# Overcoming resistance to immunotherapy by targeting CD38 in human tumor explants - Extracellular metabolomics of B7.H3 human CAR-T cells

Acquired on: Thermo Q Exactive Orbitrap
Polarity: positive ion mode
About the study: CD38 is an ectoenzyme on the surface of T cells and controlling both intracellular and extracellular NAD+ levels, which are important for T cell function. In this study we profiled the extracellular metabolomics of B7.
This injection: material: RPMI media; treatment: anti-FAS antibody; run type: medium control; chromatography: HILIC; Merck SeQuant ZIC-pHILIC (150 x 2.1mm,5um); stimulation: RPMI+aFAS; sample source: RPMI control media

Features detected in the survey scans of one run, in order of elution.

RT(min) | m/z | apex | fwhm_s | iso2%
7.20 | 386.177 | 3.7e5 | 6 | -
7.20 | 310.125 | 3.4e5 | 8 | -
7.20 | 332.078 | 2.6e5 | 7 | -
7.22 | 123.097 | 9.1e5 | 10 | -
7.22 | 80.050 | 5.5e5 | 10 | -
7.22 | 73.078 | 5.4e5 | 10 | -
7.22 | 186.149 | 4.9e5 | 25 | -
7.22 | 216.098 | 4.3e5 | 21 | -
7.22 | 132.066 | 4.3e5 | 46 | -
7.22 | 268.126 | 3.6e5 | 6 | -
7.22 | 288.203 | 3.6e5 | 8 | -
7.22 | 343.091 | 3.3e5 | 8 | -
7.24 | 156.102 | 2.8e6 | 14 | -
7.24 | 242.102 | 1.2e6 | 10 | -
7.24 | 382.097 | 6.6e5 | 11 | -
7.24 | 249.112 | 3.6e5 | 11 | -
7.24 | 214.108 | 3.6e5 | 16 | -
7.24 | 400.197 | 3.5e5 | 8 | -
7.24 | 174.113 | 3.0e5 | 20 | -
7.26 | 300.105 | 1.4e6 | 13 | -
7.26 | 309.127 | 8.7e5 | 8 | -
7.26 | 232.118 | 7.2e5 | 18 | -
7.26 | 245.125 | 6.7e5 | 15 | -
7.26 | 187.108 | 4.4e5 | 11 | -
7.26 | 198.113 | 4.0e5 | 17 | -
7.26 | 246.153 | 2.7e5 | 5 | -
7.28 | 222.109 | 3.1e5 | 9 | -
7.30 | 127.050 | 2.1e6 | 9 | -
7.30 | 304.120 | 4.2e5 | 9 | -
7.32 | 116.037 | 3.2e6 | 5 | -
7.32 | 116.083 | 1.6e6 | 16 | -
7.32 | 310.113 | 9.9e5 | 15 | -
7.32 | 221.092 | 7.4e5 | 20 | -
7.32 | 145.061 | 3.5e5 | 8 | -
7.33 | 75.076 | 3.0e6 | 17 | -
7.33 | 116.063 | 2.2e6 | 6 | -
7.33 | 245.150 | 1.7e6 | 17 | -
7.33 | 231.134 | 8.9e5 | 10 | -
7.33 | 186.088 | 7.7e5 | 17 | -
7.33 | 122.080 | 5.6e5 | 12 | -
7.33 | 121.088 | 5.1e5 | 11 | -
7.33 | 146.118 | 5.1e5 | 9 | -
7.37 | 157.097 | 2.7e6 | 17 | -
7.37 | 160.035 | 1.3e6 | 13 | -
7.37 | 368.167 | 8.7e5 | 8 | -
7.37 | 231.077 | 5.9e5 | 15 | -
7.37 | 220.093 | 4.1e5 | 13 | -
7.39 | 121.081 | 3.1e6 | 15 | -
7.39 | 381.137 | 5.2e5 | 17 | -
7.41 | 241.155 | 3.0e6 | 18 | -
7.41 | 332.095 | 6.3e5 | 20 | -
7.41 | 194.048 | 4.6e5 | 24 | -
7.41 | 117.108 | 3.0e5 | 9 | -
7.43 | 116.038 | 2.5e6 | 13 | -
7.43 | 182.092 | 1.3e6 | 7 | -
7.43 | 354.203 | 4.0e5 | 15 | -
7.47 | 778.516 | 3.0e5 | 13 | -
7.49 | 116.105 | 3.1e6 | 14 | -
7.49 | 116.060 | 1.1e6 | 18 | -
7.49 | 327.159 | 8.6e5 | 25 | -
7.49 | 269.074 | 7.2e5 | 10 | -
7.49 | 160.097 | 7.0e5 | 17 | -
7.49 | 211.106 | 4.4e5 | 10 | -
7.49 | 147.077 | 2.9e5 | 9 | -
7.51 | 217.118 | 3.6e5 | 20 | -
7.53 | 145.100 | 3.0e6 | 6 | -
7.53 | 184.061 | 8.2e5 | 15 | -
7.53 | 144.138 | 3.5e5 | 73 | -
7.56 | 245.066 | 2.3e6 | 21 | -
7.56 | 182.092 | 1.7e6 | 12 | -
7.56 | 378.140 | 6.7e5 | 9 | -
7.56 | 122.068 | 4.3e5 | 9 | -
7.56 | 173.129 | 3.6e5 | 30 | -
7.56 | 182.052 | 3.5e5 | 9 | -
7.56 | 182.108 | 3.5e5 | 13 | -
7.58 | 182.088 | 2.5e6 | 14 | -
7.58 | 223.108 | 1.4e6 | 12 | -
7.58 | 170.129 | 1.3e6 | 23 | -
7.58 | 182.147 | 7.9e5 | 14 | -
7.58 | 576.133 | 7.4e5 | 18 | -
7.58 | 136.081 | 6.1e5 | 12 | -
7.58 | 285.058 | 4.9e5 | 8 | -
7.58 | 275.135 | 4.8e5 | 14 | -
7.58 | 577.127 | 4.8e5 | 13 | -
7.58 | 182.056 | 4.0e5 | 12 | -
7.58 | 429.101 | 3.8e5 | 12 | -
7.58 | 169.134 | 3.7e5 | 31 | -
7.58 | 136.118 | 3.1e5 | 8 | -
7.58 | 129.092 | 2.8e5 | 17 | -
7.60 | 226.045 | 1.9e6 | 15 | -
7.60 | 366.116 | 1.3e6 | 17 | -
7.60 | 184.072 | 7.6e5 | 18 | -
7.60 | 107.049 | 7.4e5 | 7 | -
7.60 | 229.082 | 6.7e5 | 17 | -
7.60 | 160.076 | 5.9e5 | 9 | -
7.60 | 113.035 | 5.2e5 | 13 | -
7.60 | 160.108 | 4.7e5 | 12 | -
7.60 | 260.059 | 4.6e5 | 9 | -
7.60 | 112.112 | 4.1e5 | 70 | -
7.60 | 257.125 | 3.8e5 | 24 | -
